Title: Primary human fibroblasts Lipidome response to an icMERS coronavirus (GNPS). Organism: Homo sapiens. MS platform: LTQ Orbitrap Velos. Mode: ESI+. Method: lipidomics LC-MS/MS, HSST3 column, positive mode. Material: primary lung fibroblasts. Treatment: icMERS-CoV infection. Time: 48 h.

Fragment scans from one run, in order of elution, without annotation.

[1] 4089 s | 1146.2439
# mz,intensity
275.183,0.02
524.777,0.03
534.521,0.02
541.526,0.03
542.558,0.05
552.712,0.45
592.757,0.02
593.893,0.10
594.814,1.00
608.871,0.04
622.930,0.05
675.210,0.02
725.590,0.02
759.803,0.07
810.846,0.04
872.085,0.02
882.032,0.03
893.749,0.07
894.734,0.04
916.005,0.04
940.220,0.03
1058.747,0.04
1086.087,0.03
1088.232,0.06
1110.196,0.08
1114.374,0.07
1128.354,0.21
1129.181,0.04

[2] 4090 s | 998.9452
# mz,intensity
94.885,0.08
99.994,0.09
162.877,0.10
184.073,1.00
194.163,0.08
240.971,0.12
284.717,0.08
392.152,0.11
399.914,0.10
596.894,0.11
617.029,0.10
633.568,0.12
643.697,0.11
697.122,0.11
746.511,0.48
747.512,0.14
980.946,0.24

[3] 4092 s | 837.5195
# mz,intensity
340.042,0.14
445.533,0.53
462.441,0.04
463.539,1.00
464.197,0.04
777.788,0.03
778.706,0.29
780.784,0.02
820.051,0.09
820.747,0.12

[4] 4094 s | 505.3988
# mz,intensity
137.108,0.07
151.153,0.07
179.220,0.04
223.230,0.04
252.919,0.07
281.106,0.06
282.144,0.05
283.110,0.12
297.343,0.04
309.366,0.06
339.382,0.04
361.382,0.06
391.375,0.04
393.387,0.04
417.167,0.09
429.403,0.06
431.459,0.09
445.377,0.08
447.463,0.12
449.426,0.04
459.449,0.06
469.513,0.13
470.460,0.05
473.510,0.04
487.540,1.00
488.536,0.15
489.464,0.06
497.075,0.04

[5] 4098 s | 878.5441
# mz,intensity
184.042,0.44
283.344,0.09
554.657,0.07
579.678,0.08
595.651,0.21
596.735,0.15
597.631,0.33
598.568,0.34
599.614,0.11
600.740,0.08
604.719,0.07
614.718,0.07
644.713,0.07
737.875,0.09
786.019,0.08
791.814,0.11
793.912,0.09
817.931,0.09
818.801,0.23
819.859,0.25
821.017,0.09
822.969,0.12
842.891,0.08
843.860,0.08
848.133,0.08
859.960,0.55
860.942,1.00
861.918,0.15

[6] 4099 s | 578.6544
# mz,intensity
294.315,0.67
324.361,0.76
560.612,1.00

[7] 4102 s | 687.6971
# mz,intensity
351.334,0.05
365.403,0.07
379.410,0.06
393.410,0.07
407.449,0.07
421.453,0.09
431.277,0.10
432.173,0.07
449.486,0.08
477.569,0.09
491.528,0.10
505.592,0.10
519.658,0.11
533.726,0.08
547.742,0.07
554.732,0.15
555.747,0.32
556.721,0.13
561.689,0.10
575.704,0.06
589.730,0.06
603.777,0.10
617.781,0.06
627.638,0.08
631.732,0.06
651.806,0.08
669.078,0.09
669.798,1.00

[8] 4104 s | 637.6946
# mz,intensity
259.264,0.14
283.271,0.05
300.360,0.05
311.343,0.04
355.056,0.05
366.393,0.03
419.381,0.03
549.552,0.05
561.672,0.03
562.750,0.04
567.855,0.06
572.690,0.04
574.112,0.03
577.628,0.08
578.839,0.06
579.648,0.09
581.411,0.27
582.440,0.05
584.711,0.04
590.870,0.03
591.844,0.84
595.617,0.03
601.633,0.03
602.753,0.11
609.755,0.08
619.721,1.00
620.786,0.62
628.915,0.05

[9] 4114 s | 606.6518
# mz,intensity
284.318,0.72
285.039,0.04
300.367,0.12
312.360,0.05
340.416,1.00
587.851,0.02
588.766,0.14
589.672,0.05

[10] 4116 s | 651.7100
# mz,intensity
295.241,0.06
329.391,0.03
339.323,0.05
357.382,0.03
367.367,0.03
477.103,0.03
479.333,0.03
503.401,0.05
521.481,0.10
563.677,0.05
567.729,0.03
575.606,0.03
577.551,0.04
589.527,0.05
591.693,0.10
592.702,0.09
593.551,0.15
594.520,0.04
595.706,0.07
605.620,0.12
609.710,0.04
615.670,0.10
616.791,0.08
619.782,0.09
633.692,1.00
634.760,0.46
635.586,0.04
644.240,0.03

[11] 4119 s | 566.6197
# mz,intensity
267.319,0.08
281.353,0.22
327.396,0.06
328.383,0.08
547.700,0.07
548.750,1.00
549.707,0.58

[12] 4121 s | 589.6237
# mz,intensity
123.136,0.04
125.028,0.04
137.128,0.04
151.133,0.11
179.173,0.05
193.181,0.05
207.235,0.03
309.380,0.06
337.388,0.09
365.453,0.07
379.462,0.10
393.443,0.10
463.704,0.10
487.730,0.04
491.658,0.07
501.493,0.04
505.731,0.10
515.550,0.03
529.593,0.04
531.592,0.04
533.692,0.06
543.706,0.09
553.644,0.06
557.671,0.03
561.793,0.03
571.695,1.00
572.699,0.10
573.619,0.02

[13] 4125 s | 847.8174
# mz,intensity
125.000,0.03
184.073,1.00
185.076,0.12
282.279,0.33
310.310,0.15
563.550,0.10
591.580,0.21
609.591,0.05
847.812,0.07

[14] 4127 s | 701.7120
# mz,intensity
239.151,0.05
281.266,0.06
295.229,0.07
309.299,0.08
323.294,0.09
337.352,0.06
351.407,0.08
365.380,0.06
379.392,0.07
421.455,0.06
435.422,0.08
463.556,0.07
477.553,0.07
491.581,0.06
519.662,0.07
533.651,0.06
575.654,0.06
603.721,0.05
613.684,0.06
617.783,0.07
631.911,0.06
641.710,0.05
643.778,0.08
645.774,0.08
665.855,0.11
683.156,0.15
683.843,1.00
684.766,0.08

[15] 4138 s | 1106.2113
# mz,intensity
296.330,0.03
297.334,0.03
552.605,0.49
553.609,1.00
554.612,0.50

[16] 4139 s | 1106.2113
# mz,intensity
552.745,0.52
553.726,1.00
554.703,0.53

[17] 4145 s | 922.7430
# mz,intensity
311.231,0.05
312.287,0.04
313.385,0.03
552.704,0.22
553.745,0.09
575.621,0.38
576.609,1.00
577.611,0.82
599.583,0.04
601.694,0.05
602.629,0.06
603.708,0.06
621.616,0.07
622.642,0.07
623.576,0.09
624.700,0.04
625.713,0.08
648.648,0.05
649.632,0.11
650.699,0.07
651.678,0.11
837.934,0.08
863.836,0.04
864.884,0.05
887.920,0.05
904.037,0.05
904.943,0.18
905.894,0.82

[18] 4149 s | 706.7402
# mz,intensity
184.024,0.04
632.907,0.03
653.778,0.12
670.877,0.03
671.835,1.00
688.802,0.22
689.818,0.33

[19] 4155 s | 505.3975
# mz,intensity
123.113,0.06
167.184,0.04
221.258,0.04
253.096,0.10
263.301,0.04
281.277,0.09
283.174,0.08
291.335,0.06
295.361,0.04
305.373,0.03
309.375,0.04
386.969,0.03
401.389,0.03
411.493,0.04
417.200,0.05
429.462,0.03
431.360,0.04
444.486,0.03
445.533,0.04
446.664,0.05
447.459,0.08
449.532,0.03
469.507,0.07
486.298,0.04
487.550,1.00
488.416,0.16
489.254,0.04
497.022,0.03

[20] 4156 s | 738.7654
# mz,intensity
361.326,0.03
378.240,0.06
521.606,0.03
531.707,0.03
597.713,0.03
607.018,0.03
607.798,0.18
611.829,0.03
631.915,0.04
647.858,0.03
650.869,0.03
655.961,0.04
667.797,0.03
673.941,0.10
676.171,0.03
678.290,0.04
679.635,0.03
680.730,0.07
685.854,0.06
687.865,0.03
694.861,0.04
696.781,0.03
702.788,0.05
703.820,0.20
706.779,0.03
720.846,1.00
721.933,0.17
729.711,0.03

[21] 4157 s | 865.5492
# mz,intensity
340.025,0.12
491.553,1.00
492.262,0.03
805.772,0.03
806.790,0.07
847.092,0.06
847.982,0.10
848.660,0.13

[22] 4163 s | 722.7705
# mz,intensity
364.422,0.03
607.687,0.02
646.742,0.02
647.743,0.06
659.939,0.03
661.768,0.03
662.812,0.04
663.617,0.04
664.621,0.06
669.869,0.11
686.522,0.03
687.898,0.41
703.917,0.05
704.969,0.35
705.815,1.00
706.706,0.03

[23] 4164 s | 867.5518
# mz,intensity
183.860,0.05
333.375,0.04
340.113,0.11
341.070,0.09
342.065,0.06
361.437,0.04
473.565,0.43
475.674,0.63
491.600,0.73
493.661,1.00
584.831,0.04
585.722,0.05
610.745,0.07
611.677,0.05
625.717,0.04
683.836,0.04
782.708,0.43
807.277,0.06
807.943,0.42
808.811,0.14
809.933,0.09
824.020,0.06
831.993,0.05
835.961,0.05
839.213,0.06
849.047,0.32
849.973,0.59
850.700,0.35

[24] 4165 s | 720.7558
# mz,intensity
95.085,0.02
97.101,0.02
109.101,0.03
123.116,0.03
184.073,1.00
185.076,0.02
500.218,0.02
702.753,0.04

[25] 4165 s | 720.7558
# mz,intensity
183.968,0.08
241.219,0.04
255.260,0.03
283.315,0.04
297.289,0.04
311.243,0.04
325.374,0.05
353.439,0.03
380.460,0.02
381.454,0.05
437.667,0.04
465.564,0.03
479.539,0.04
521.751,0.03
535.742,0.03
577.808,0.03
579.714,0.05
605.793,0.03
646.957,0.02
660.606,0.06
662.698,0.04
667.846,0.04
684.854,0.03
685.961,0.26
688.891,0.04
701.922,0.08
702.954,0.39
703.839,1.00

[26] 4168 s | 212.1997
# mz,intensity
86.102,1.00
114.065,0.03
126.161,0.07
127.078,0.07
136.158,0.03
138.150,0.09
140.119,0.07
141.120,0.56
151.185,0.09
152.152,0.54
154.162,0.03
155.140,0.09
165.177,0.04
166.175,0.07
169.217,0.07
170.223,0.17
176.216,0.06
178.226,0.05
179.181,0.02
184.211,0.04
194.185,0.55
195.185,0.33

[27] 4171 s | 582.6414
# mz,intensity
563.891,1.00
564.890,0.07

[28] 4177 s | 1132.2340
# mz,intensity
268.300,0.03
296.330,0.25
300.325,0.03
324.361,0.07
352.392,0.03
534.595,0.06
552.606,0.99
562.628,0.06
580.637,1.00

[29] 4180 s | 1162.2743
# mz,intensity
580.637,0.49
581.640,1.00
582.643,0.47

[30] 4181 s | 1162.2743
# mz,intensity
580.876,0.50
581.800,1.00
582.741,0.49
583.446,0.02

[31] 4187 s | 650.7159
# mz,intensity
153.139,0.03
295.360,0.13
323.401,0.15
324.320,0.02
328.408,0.03
368.455,0.04
370.437,0.07
398.429,0.03
632.022,0.04
632.931,0.20
633.817,1.00

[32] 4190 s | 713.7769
# mz,intensity
95.086,0.02
109.101,0.03
111.117,0.03
123.117,0.03
132.138,0.18
133.141,0.07
580.636,0.04
581.640,0.36
582.643,1.00
695.733,0.05

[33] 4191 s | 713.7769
# mz,intensity
580.875,0.16
581.816,0.91
582.742,1.00
583.463,0.04
695.837,0.03

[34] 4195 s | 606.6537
# mz,intensity
298.371,0.07
354.426,0.07
533.714,0.09
534.752,0.08
588.820,1.00
589.755,0.13

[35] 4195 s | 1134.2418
# mz,intensity
268.299,0.05
269.302,0.03
296.330,0.28
297.334,0.19
298.337,0.03
300.325,0.04
301.328,0.02
324.361,0.07
325.365,0.05
352.393,0.03
353.397,0.03
534.596,0.04
535.601,0.06
536.599,0.02
552.605,0.48
553.609,1.00
554.612,0.44
562.625,0.04
563.629,0.06
564.629,0.04
580.637,0.44
581.640,0.98
582.643,0.51

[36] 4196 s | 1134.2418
# mz,intensity
552.731,0.47
553.709,0.93
554.723,0.43
580.777,0.48
581.752,1.00
582.738,0.55
583.381,0.02
1116.324,0.03

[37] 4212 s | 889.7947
# mz,intensity
313.331,0.10
533.669,0.08
551.699,0.12
566.698,0.07
569.581,0.08
577.684,0.17
589.749,0.09
590.679,0.15
591.775,0.09
592.791,0.09
602.725,0.12
603.766,0.09
605.685,0.65
615.647,0.09
616.688,0.11
619.724,0.35
633.747,0.10
801.892,0.08
815.965,0.08
829.373,0.07
830.006,0.25
830.832,0.10
831.845,0.12
854.177,0.09
854.968,0.25
871.028,0.20
872.042,1.00
872.973,0.98

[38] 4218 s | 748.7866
# mz,intensity
184.073,1.00
674.748,0.03

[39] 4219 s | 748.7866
# mz,intensity
184.093,0.10
364.351,0.07
607.709,0.02
675.016,0.05
688.865,0.02
690.952,0.02
695.975,0.11
712.922,0.05
713.921,1.00
714.746,0.02
730.807,0.23
731.885,0.37

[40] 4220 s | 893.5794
# mz,intensity
340.160,0.10
519.629,1.00
520.641,0.02
580.855,0.06
636.708,0.03
637.816,0.04
808.841,0.03
833.861,0.07
834.922,0.03
836.815,0.04
837.948,0.04
857.985,0.03
866.153,0.02
875.121,0.14
876.058,0.27
876.788,0.08

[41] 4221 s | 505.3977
# mz,intensity
109.125,0.03
209.084,0.03
211.185,0.03
249.253,0.03
253.042,0.04
277.291,0.04
281.242,0.05
283.123,0.09
285.279,0.03
341.367,0.06
359.387,0.03
376.284,0.03
392.481,0.05
393.408,0.03
403.463,0.04
405.494,0.03
417.196,0.14
429.435,0.06
431.458,0.04
445.354,0.08
447.501,0.06
449.453,0.05
460.532,0.04
461.443,0.03
469.554,0.04
487.533,1.00
488.526,0.13
496.852,0.09

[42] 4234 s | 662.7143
# mz,intensity
284.309,0.09
340.399,1.00
341.344,0.02
356.432,0.17
607.500,0.05
627.754,0.03
644.723,0.24
645.772,0.22

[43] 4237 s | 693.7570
# mz,intensity
356.388,0.06
619.660,0.03
633.609,0.06
635.654,0.04
649.692,0.02
658.849,0.02
661.806,0.02
675.307,0.12
676.063,0.34
676.867,1.00
684.724,0.02

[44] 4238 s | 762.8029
# mz,intensity
124.999,0.03
184.073,1.00
185.076,0.10
186.077,0.03

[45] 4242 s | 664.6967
# mz,intensity
338.377,0.13
340.356,0.05
341.359,0.05
352.392,0.30
356.387,1.00
395.263,0.04
439.201,0.02
440.206,0.05
495.264,0.23
496.267,0.47
551.328,0.08
552.330,0.47
608.393,0.12
646.722,0.10
647.547,0.04

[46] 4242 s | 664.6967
# mz,intensity
352.417,0.05
551.474,0.03
552.480,0.13
607.626,0.16
608.550,1.00
629.683,0.12
646.756,0.23
647.738,0.15

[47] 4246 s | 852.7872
# mz,intensity
549.665,0.03
550.697,0.08
551.678,0.27
552.680,0.59
553.647,0.59
577.712,0.22
578.699,0.84
579.674,1.00
580.691,0.06
581.655,0.06
606.711,0.04
607.681,0.05
835.045,0.02
835.975,0.16

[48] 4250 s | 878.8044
# mz,intensity
550.702,0.03
551.650,0.03
576.743,0.05
577.706,0.35
578.704,0.98
579.660,1.00
580.631,0.03
603.696,0.10
604.696,0.37
605.672,0.46
606.664,0.06
607.675,0.07
633.692,0.03
861.126,0.03
861.986,0.28

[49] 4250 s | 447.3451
# mz,intensity
85.084,0.11
99.032,0.11
141.074,0.61
148.988,0.04
287.850,0.02
289.106,1.00
307.173,0.30
429.336,0.03
431.145,0.04

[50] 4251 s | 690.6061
# mz,intensity
95.086,0.51
97.101,0.77
109.101,0.48
111.117,1.00
123.116,0.85
125.131,0.41
133.086,0.45
137.132,0.50
184.073,0.64
186.148,0.39
211.055,0.42
240.168,0.42
245.841,0.45
284.294,0.95
289.968,0.42
366.367,0.42
517.308,0.39
672.708,0.47

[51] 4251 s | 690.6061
# mz,intensity
284.314,0.06
351.813,0.03
356.342,0.03
366.413,0.07
368.760,0.06
369.395,0.52
370.382,1.00
371.396,0.71
377.341,0.03
393.382,0.03
505.540,0.03
549.583,0.04
563.738,0.03
606.864,0.06
630.690,0.09
631.648,0.05
632.752,0.11
647.690,0.03
648.870,0.04
653.971,0.03
654.799,0.07
655.821,0.12
658.943,0.07
660.231,0.02
662.884,0.04
671.982,0.16
672.848,0.80
673.844,0.77
